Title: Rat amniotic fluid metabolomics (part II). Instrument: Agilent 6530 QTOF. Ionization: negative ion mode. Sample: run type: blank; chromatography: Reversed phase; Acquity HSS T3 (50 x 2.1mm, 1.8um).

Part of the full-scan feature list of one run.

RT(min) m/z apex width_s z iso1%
12.84 190.928 1.7e3 69 - -
12.84 220.941 1.6e3 23 - -
12.86 397.177 4.2e3 5 1 27
12.86 407.207 2.5e3 5 1 34
12.87 397.179 4.3e3 4 1 27
12.88 130.954 1.9e3 7 - -
12.90 727.844 3.4e3 5 2 85
12.90 441.114 1.4e3 14 - -
12.91 269.103 2.0e3 12 - -
12.92 451.141 4.4e3 13 - -
12.94 183.103 2.1e3 5 - -
12.96 453.174 1.7e3 5 1 31
12.97 207.931 1.5e3 96 - -
12.99 331.152 1.8e3 4 - -
13.01 201.113 6.0e3 5 1 16
13.01 445.205 2.8e3 4 1 28
13.02 283.118 5.4e3 5 1 21
13.02 271.066 1.5e3 2 - -
13.03 313.116 2.8e3 5 - -
13.05 282.106 3.3e3 6 - -
13.05 471.203 2.2e3 4 1 33
13.05 209.093 1.6e3 14 - -
13.06 177.128 8.9e3 5 1 15
13.06 508.278 6.5e3 4 1 32
13.06 319.051 3.2e3 6 1 17
13.06 351.079 2.4e3 4 - -
13.06 130.950 2.3e3 25 - -
13.06 325.068 2.0e3 5 - -
13.06 317.106 1.4e3 6 - -
13.06 289.106 5.1e3 5 1 19
13.06 357.094 1.7e3 7 - -
13.07 387.039 1.5e3 7 - -
13.08 313.073 1.8e3 2 - -
13.09 589.303 1.7e3 5 1 41
13.09 227.090 1.6e3 7 - -
13.11 200.129 6.4e3 5 - -
13.13 190.932 1.6e3 4 - -
13.15 530.165 2.5e3 5 1 38
13.15 399.195 1.5e3 6 - -
13.16 213.113 7.1e3 5 - -
13.16 409.223 1.6e3 5 - -
13.17 248.963 1.9e3 5 - -
13.17 189.092 1.4e3 5 - -
13.18 591.319 1.4e3 6 1 40
13.23 256.943 1.9e3 5 - -
13.25 144.960 1.5e3 8 - -
13.26 188.951 6.0e3 7 1 12
13.26 248.960 2.0e3 32 - -
13.27 207.932 2.0e3 82 - -
13.27 246.908 1.4e3 9 - -
13.32 666.803 2.0e3 5 2 64
13.34 438.059 1.9e3 15 - -
13.36 223.097 3.5e3 7 - -
13.36 178.975 1.7e3 43 - -
13.38 437.055 6.5e3 20 - -
13.39 385.169 2.9e3 15 - -
13.42 593.333 1.9e3 5 1 46
13.43 367.130 2.4e3 5 1 30
13.43 232.916 1.7e3 36 - -
13.43 422.180 1.4e3 4 - -
13.44 313.118 1.5e3 8 1 17
13.46 246.908 1.6e3 5 - -
13.48 213.113 3.3e3 5 1 20
13.48 413.200 2.5e3 16 1 27
13.48 173.118 1.4e3 7 - -
13.56 944.000 9.3e3 5 2 100
13.56 222.113 3.8e3 5 - -
13.56 954.991 2.4e3 5 2 92
13.57 185.118 2.0e3 6 - -
13.57 462.177 1.7e3 4 - -
13.60 967.004 1.8e3 753 - -
13.67 219.847 1.4e3 110 - -
13.67 462.202 1.6e3 4 - -
13.74 193.091 2.3e3 18 - -
13.74 110.976 1.6e3 69 - -
13.76 248.901 1.9e3 31 - -
13.78 309.101 6.0e3 24 1 19
13.82 541.265 6.9e3 5 1 28
13.82 244.909 5.8e3 33 1 15
13.82 178.974 1.6e3 5 - -
13.85 246.906 5.5e3 31 - -
13.85 543.281 3.1e3 5 1 34
13.87 475.194 1.7e3 6 - -
13.87 493.154 2.0e3 6 1 47
13.87 473.182 1.5e3 5 1 30
13.87 222.113 1.4e3 6 - -
13.88 225.111 2.9e3 7 - -
13.88 424.198 2.3e3 6 1 33
13.88 473.186 1.4e3 6 1 31
13.90 219.847 1.5e3 17 - -
13.91 509.237 1.7e3 6 1 32
13.92 204.947 2.3e3 20 - -
13.93 539.250 2.3e3 5 1 35
13.94 206.950 1.5e3 12 - -
13.94 173.118 1.5e3 8 - -
13.96 183.102 2.9e3 7 1 14
13.98 431.227 2.1e3 6 1 31
13.98 232.915 1.7e3 14 - -
14.00 225.073 2.5e3 5 - -
14.02 609.252 3.3e3 5 1 29
14.04 225.108 1.7e3 5 - -
14.04 177.128 1.4e3 5 - -
14.07 349.097 3.5e3 5 1 24
14.08 134.867 2.0e3 15 - -
14.09 171.082 2.0e3 5 - -
14.17 213.113 2.3e3 5 - -
14.18 178.974 1.7e3 35 - -
14.19 397.062 2.0e3 9 1 29
14.20 228.160 2.8e3 5 - -
14.20 507.209 2.2e3 7 - -
14.21 253.108 4.9e3 6 - -
14.24 600.285 2.8e3 10 1 38
14.24 225.112 2.4e3 5 - -
14.24 527.286 1.7e3 5 1 29
14.27 331.118 2.2e3 6 - -
14.27 224.563 1.4e3 38 - -
14.28 309.130 1.9e3 4 - -
14.29 263.128 6.9e3 5 1 18
14.29 411.185 3.6e3 13 1 25
14.29 523.219 2.0e3 8 1 29
14.30 173.118 1.6e3 6 - -
14.31 433.209 2.8e3 5 1 24
14.33 481.243 2.6e3 5 1 39
14.34 541.266 6.8e3 5 1 30
14.37 248.960 2.2e3 54 - -
14.39 479.227 2.0e3 5 1 31
14.42 387.185 6.1e3 14 - -
14.42 219.846 1.8e3 52 - -
14.44 347.186 1.7e3 5 1 33
14.46 225.066 1.7e3 30 - -
14.46 388.189 1.6e3 10 - -
14.47 607.238 3.2e3 5 1 38
14.47 349.096 5.4e3 5 1 26
14.53 180.103 7.8e3 5 1 15
14.53 251.092 5.8e3 7 1 15
14.54 178.974 1.4e3 12 - -
14.57 378.102 2.6e3 15 - -
14.58 134.866 2.0e3 19 - -
14.60 427.135 1.4e3 8 - -
14.61 223.097 5.3e3 5 - -
14.62 371.174 2.6e3 16 - -
14.62 525.271 8.8e3 5 1 33
14.63 102.957 3.3e3 382 - -
14.63 225.149 3.1e3 5 - -
14.64 370.177 6.9e3 14 - -
14.64 221.086 2.4e3 3 - -
14.65 437.162 3.1e3 16 - -
14.69 481.244 7.9e3 5 1 30
14.72 479.229 1.6e3 5 1 32
14.72 297.135 1.9e3 4 - -
14.72 207.932 1.5e3 24 - -
14.75 402.213 3.1e3 5 1 25
14.75 549.200 1.8e3 4 1 32
14.76 227.130 2.0e3 7 - -
14.77 178.975 1.5e3 6 - -
14.77 211.133 2.0e3 5 - -
14.78 134.869 1.6e3 5 - -
14.87 190.928 1.9e3 144 - -
14.87 248.961 1.8e3 62 - -
14.87 541.265 5.6e3 6 1 39
14.89 207.931 1.5e3 20 - -
14.91 428.176 1.5e3 14 - -
14.92 253.144 1.0e4 12 1 18
14.92 215.128 4.5e3 5 1 14
14.99 467.192 5.4e3 5 1 27
14.99 539.248 4.2e3 6 1 32
14.99 224.563 1.9e3 12 - -
15.01 455.158 1.6e3 12 - -
15.02 427.188 1.6e3 5 - -
15.03 238.076 1.6e3 6 - -
15.04 227.129 2.5e3 11 1 18
15.05 232.916 1.8e3 88 - -
15.06 345.170 5.0e3 5 1 32
15.09 289.107 2.5e3 6 - -
15.10 221.118 6.5e3 6 1 16
15.10 187.133 2.0e3 10 - -
15.10 524.251 1.8e3 5 1 47
15.12 237.112 1.7e3 3 - -
15.14 193.089 8.8e3 7 1 12
15.14 134.865 2.0e3 20 - -
15.18 488.193 4.0e3 5 1 38
15.22 134.868 2.3e3 2 - -
15.27 385.169 4.4e3 14 1 25
15.27 387.184 2.9e3 15 1 22
15.27 523.219 1.9e3 6 1 36
15.27 378.102 1.5e3 17 - -
15.29 429.192 1.4e3 3 - -
15.30 401.194 3.8e3 4 1 25
15.31 391.169 1.4e3 5 - -
15.36 605.239 3.4e3 5 1 41
15.36 371.186 2.7e3 15 1 33
15.37 251.095 3.3e3 28 1 21
15.37 207.103 1.4e3 4 - -
15.38 951.422 2.6e3 6 1 64
15.38 265.851 1.8e3 33 - -
15.38 329.141 1.7e3 4 - -
15.38 162.839 2.2e3 52 - -
15.38 257.819 1.9e3 28 - -
15.39 207.836 1.9e3 25 - -
15.40 503.133 4.2e3 18 - -
15.41 134.865 2.0e3 27 - -
15.42 497.117 5.5e3 18 - -
15.42 371.180 2.5e3 6 - -
15.42 205.840 1.7e3 85 - -
15.43 436.149 7.4e3 19 - -
15.43 757.306 3.3e3 12 1 50
15.43 565.104 2.8e3 18 1 30
15.43 160.842 2.4e3 72 - -
15.43 219.847 2.0e3 41 - -
15.43 425.117 8.2e3 21 - -
15.44 215.869 1.8e3 43 - -
15.45 173.118 2.7e3 9 1 13
15.45 129.128 2.0e3 13 - -
15.45 255.822 1.9e3 34 - -
15.45 493.105 1.5e3 17 - -
15.46 427.120 3.5e3 7 - -
15.46 313.120 2.8e3 6 - -
15.46 426.121 1.8e3 23 - -
15.46 391.213 1.4e3 4 - -
15.48 455.156 4.7e3 7 1 27
15.48 437.149 2.8e3 18 - -
15.48 498.122 1.5e3 18 1 47
15.52 333.208 1.9e3 5 - -
15.53 333.206 1.9e3 5 - -
15.55 227.129 4.6e3 5 1 16
15.55 249.113 2.8e3 3 1 17
15.56 309.110 2.6e3 6 1 28
15.57 207.837 1.6e3 13 - -
15.58 401.209 2.5e3 11 1 27
15.58 225.067 1.7e3 13 - -
15.58 304.914 2.1e3 338 - -
15.58 232.916 1.8e3 11 - -
15.61 146.936 1.4e3 48 - -
15.63 267.123 1.6e3 5 - -
15.66 411.237 2.8e3 10 1 26
15.66 313.119 1.9e3 6 1 25
15.67 437.172 2.0e3 4 1 25
15.69 479.227 1.6e3 7 - -
15.70 397.049 1.5e3 6 - -
15.71 225.066 2.4e3 91 - -
15.71 629.241 1.8e3 6 1 37
15.72 391.033 3.7e3 6 - -
15.72 299.050 3.2e3 5 1 14
15.72 313.017 2.3e3 6 - -
15.72 309.099 1.6e3 8 - -
15.72 339.018 1.4e3 5 - -
15.73 261.075 9.4e3 6 1 13
15.73 323.045 8.7e3 6 1 14
15.73 195.103 7.7e3 5 1 16
15.73 329.062 6.0e3 7 1 15
15.73 517.141 5.7e3 4 1 24
15.73 523.157 4.6e3 4 - -
15.73 539.123 2.9e3 5 1 29
15.73 319.033 2.3e3 6 - -
15.73 545.140 2.0e3 5 1 29
15.73 240.232 1.8e3 6 - -
15.76 491.169 2.4e3 3 1 30
15.77 253.144 5.0e3 5 1 17
15.77 507.135 1.5e3 5 - -
15.78 521.203 3.3e3 5 1 31
15.78 347.987 2.8e3 6 - -
15.78 358.015 2.7e3 6 - -
15.78 542.104 2.5e3 4 - -
15.78 289.042 1.7e3 5 - -
15.78 359.044 9.0e3 6 1 20
15.78 543.132 5.1e3 4 1 40
15.78 287.046 4.7e3 4 - -
15.78 459.182 3.5e3 4 1 33
15.78 325.075 3.1e3 5 1 25
15.78 611.124 2.1e3 4 1 39
15.79 365.061 4.5e3 6 1 22
15.79 481.169 4.4e3 3 - -
15.79 427.035 3.3e3 6 - -
15.79 549.151 3.0e3 5 1 30
15.79 349.011 2.3e3 5 - -
15.79 289.044 1.6e3 4 - -
15.80 464.301 1.8e3 6 1 36
15.81 284.096 3.4e3 4 1 18
15.83 453.133 1.5e3 5 - -
15.84 310.162 2.2e3 5 - -
15.84 278.152 1.9e3 5 - -
15.84 299.048 1.5e3 4 - -
15.84 377.063 1.4e3 7 1 31
15.85 225.063 1.7e3 6 - -
15.86 371.046 2.4e3 4 - -
15.86 514.284 2.1e3 10 - -
15.87 309.080 6.2e3 4 1 20
15.88 331.156 3.5e3 5 1 28
15.88 397.171 2.8e3 17 - -
15.89 227.128 2.4e3 5 1 18
15.90 253.108 3.3e3 4 - -
15.93 481.197 5.8e3 10 - -
15.96 134.870 1.6e3 6 - -
15.98 207.932 1.5e3 53 - -
16.02 427.134 2.0e3 9 - -
16.03 437.162 6.1e3 17 1 27
16.12 229.144 6.0e3 5 1 16
16.12 399.194 2.2e3 6 1 28
16.12 233.079 1.8e3 4 - -
16.13 165.091 3.1e3 5 - -
16.13 409.223 2.0e3 6 - -
16.13 505.265 3.1e3 5 1 27
16.16 179.070 3.1e3 7 - -
16.16 272.186 1.8e3 6 - -
16.17 294.184 3.0e3 6 - -
16.18 207.931 1.4e3 14 - -
16.19 221.946 2.8e3 385 - -
16.20 310.930 2.5e3 172 - -
16.20 267.158 1.7e3 5 - -
16.21 178.972 1.4e3 24 - -
16.23 435.224 2.0e3 5 - -
16.24 428.218 2.0e3 15 - -
16.26 775.679 6.4e3 5 1 17
16.27 225.067 2.6e3 44 - -
16.31 622.323 1.7e3 6 1 34
16.34 265.851 1.7e3 44 - -
16.34 505.208 1.5e3 4 1 31
16.35 251.128 4.1e3 5 1 22
16.36 255.121 3.0e3 5 - -
16.37 248.961 2.0e3 152 - -
16.42 443.156 4.2e3 6 1 23
16.42 528.263 2.7e3 33 - -
16.43 253.143 3.3e3 6 1 22
16.43 381.157 2.5e3 10 1 24
16.43 283.264 1.5e3 482 - -
16.46 427.216 6.7e3 23 - -
16.48 421.143 2.5e3 6 - -
16.49 431.172 2.4e3 6 1 25
16.49 464.301 1.5e3 5 1 36
16.50 463.164 2.6e3 4 1 32
16.51 422.139 1.5e3 6 - -
16.52 453.132 3.7e3 5 1 28
16.52 399.168 3.2e3 4 1 21
16.53 253.139 1.5e3 8 - -
16.54 297.126 1.9e3 7 - -
16.55 415.214 1.7e3 13 - -
16.56 211.134 2.4e3 7 - -
16.56 251.126 2.3e3 7 - -
16.56 397.205 1.8e3 18 - -
16.58 425.198 1.5e3 14 1 28
16.61 239.126 2.7e3 5 - -
16.62 183.139 8.6e3 5 1 14
16.62 263.124 2.4e3 5 - -
16.63 134.890 1.4e3 41 - -
16.64 398.937 4.1e3 17 1 11
16.67 371.190 5.3e3 19 - -
16.67 307.098 5.1e3 5 1 23
16.69 345.228 3.5e3 4 1 26
16.70 239.081 1.4e3 8 - -
16.71 253.143 1.7e3 9 - -
16.71 446.291 1.5e3 5 1 34
16.75 431.227 2.6e3 5 - -
16.75 624.339 1.9e3 13 1 42
16.75 372.193 1.4e3 17 - -
16.75 369.222 1.4e3 8 - -
16.76 443.157 5.0e3 14 1 23
16.78 452.302 1.6e3 4 - -
16.80 495.223 2.1e3 6 1 32
16.81 464.302 5.4e3 5 1 33
16.81 329.234 2.9e3 10 - -
16.87 511.256 1.9e3 6 1 35
16.94 327.098 4.6e3 5 - -
16.94 239.126 4.2e3 5 1 22
16.94 319.075 2.4e3 4 - -
16.94 239.075 1.9e3 6 - -
16.95 431.228 4.9e3 5 1 28
16.95 201.149 1.6e3 13 - -
16.96 180.973 3.5e3 267 - -
16.97 353.233 1.6e3 6 - -
16.99 351.218 2.8e3 8 1 35
17.09 241.144 5.1e3 5 - -
17.11 163.076 1.8e3 5 - -
17.16 367.159 5.4e3 21 - -
17.17 243.161 1.5e3 7 - -
17.18 351.218 2.7e3 6 1 30
17.18 347.186 1.8e3 5 1 33
17.19 253.145 2.6e3 6 - -
17.20 255.093 3.3e3 5 1 13
17.22 415.232 1.5e3 7 1 34
17.23 257.819 1.6e3 59 - -
17.25 331.178 1.5e3 4 - -
17.26 331.174 1.5e3 6 - -
17.27 469.226 2.6e3 14 1 30
17.28 427.134 4.6e3 19 1 27
17.28 498.290 1.7e3 10 - -
17.28 427.209 1.7e3 3 - -
17.28 499.133 3.1e3 18 - -
17.28 505.149 2.1e3 16 1 26
17.28 207.836 1.7e3 85 - -
17.30 224.563 2.0e3 133 - -
17.31 417.214 1.8e3 7 - -
17.32 429.133 1.9e3 20 - -
17.33 377.160 1.5e3 7 - -
17.33 622.324 2.5e3 5 1 44
17.34 253.113 1.7e3 4 - -
17.35 215.869 1.7e3 175 - -
17.37 427.210 2.2e3 12 - -
17.37 134.891 1.6e3 55 - -
17.37 467.263 1.6e3 5 1 38
17.38 227.129 2.2e3 5 - -
